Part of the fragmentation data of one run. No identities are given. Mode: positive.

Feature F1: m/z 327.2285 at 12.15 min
116.968 (184)
186.226 (163)
205.866 (181)
210.879 (160)
215.896 (193)
220.870 (197)
233.897 (337)
235.900 (168)
238.884 (172)
240.880 (170)
243.887 (215)
245.882 (140)
256.889 (183)
327.232 (1000)

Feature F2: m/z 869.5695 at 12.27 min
255.242 (74)
329.260 (69)
336.805 (71)
341.257 (93)
342.241 (81)
343.761 (68)
502.772 (74)
549.914 (97)
551.327 (72)
573.311 (345)
641.441 (87)
780.959 (76)
856.214 (72)
869.574 (1000)

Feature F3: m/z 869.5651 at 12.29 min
207.168 (115)
279.044 (79)
341.233 (89)
353.309 (98)
476.801 (87)
515.310 (166)
573.298 (139)
574.302 (128)
575.292 (79)
589.471 (81)
612.298 (82)
851.555 (84)
867.611 (77)
869.566 (1000)

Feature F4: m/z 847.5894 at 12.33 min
93.070 (104)
205.253 (103)
344.232 (104)
353.297 (83)
551.314 (263)
551.350 (182)
552.317 (173)
573.315 (81)
601.914 (83)
672.565 (130)
836.241 (99)
844.140 (99)
845.512 (133)
847.596 (1000)

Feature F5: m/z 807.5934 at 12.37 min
95.089 (130)
177.046 (104)
203.047 (91)
317.178 (89)
317.299 (106)
331.215 (143)
342.300 (115)
355.289 (112)
511.330 (216)
525.302 (91)
525.347 (89)
537.355 (171)
645.537 (160)
807.594 (1000)

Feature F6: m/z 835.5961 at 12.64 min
295.196 (94)
325.208 (96)
327.261 (108)
327.294 (96)
363.280 (92)
425.315 (94)
499.159 (104)
539.324 (156)
548.311 (127)
628.478 (106)
660.565 (106)
670.941 (92)
833.615 (96)
835.589 (1000)

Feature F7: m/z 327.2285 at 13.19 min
90.973 (175)
115.965 (177)
117.959 (240)
130.961 (196)
158.959 (221)
192.871 (183)
202.867 (181)
215.886 (364)
217.886 (210)
233.902 (306)
238.874 (304)
245.883 (192)
325.215 (329)
327.227 (1000)

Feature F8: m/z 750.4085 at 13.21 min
107.967 (131)
204.062 (97)
275.885 (141)
284.814 (95)
284.908 (108)
299.157 (92)
343.224 (100)
708.207 (103)
709.254 (92)
709.385 (1000)
710.390 (488)
711.380 (438)
712.377 (154)
713.379 (100)

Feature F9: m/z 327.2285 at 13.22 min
115.964 (107)
118.969 (100)
126.972 (97)
195.875 (140)
215.890 (110)
217.892 (169)
220.783 (100)
220.864 (116)
230.890 (233)
232.862 (140)
233.896 (147)
243.886 (229)
245.888 (99)
327.228 (1000)

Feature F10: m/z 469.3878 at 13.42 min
132.012 (118)
135.002 (134)
151.008 (100)
158.965 (118)
167.997 (109)
191.031 (100)
203.035 (115)
288.949 (100)
299.185 (98)
303.144 (104)
356.263 (107)
466.534 (138)
467.540 (118)
469.388 (1000)

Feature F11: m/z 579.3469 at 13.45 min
107.963 (142)
133.122 (137)
162.995 (137)
175.038 (166)
277.184 (190)
327.221 (200)
328.234 (181)
343.220 (140)
374.238 (137)
511.239 (152)
531.912 (186)
577.375 (265)
577.547 (140)
579.348 (1000)

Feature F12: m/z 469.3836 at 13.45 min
149.055 (104)
162.999 (118)
167.038 (109)
167.073 (134)
170.970 (111)
179.035 (116)
189.096 (102)
198.990 (95)
298.968 (111)
335.227 (95)
355.247 (98)
466.520 (216)
467.529 (225)
469.384 (1000)

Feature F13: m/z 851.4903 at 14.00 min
132.986 (48)
162.014 (48)
171.017 (48)
182.969 (43)
297.094 (43)
325.277 (61)
569.231 (86)
570.258 (69)
571.238 (111)
583.250 (56)
595.247 (63)
609.269 (111)
629.507 (69)
851.491 (1000)

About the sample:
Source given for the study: environmental samples
Acquired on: maXis
Preparation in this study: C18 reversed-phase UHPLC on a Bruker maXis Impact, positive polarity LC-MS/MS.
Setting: cave
Material: bacterial isolate
Title: Cave Bacteria Metabolic Profiling
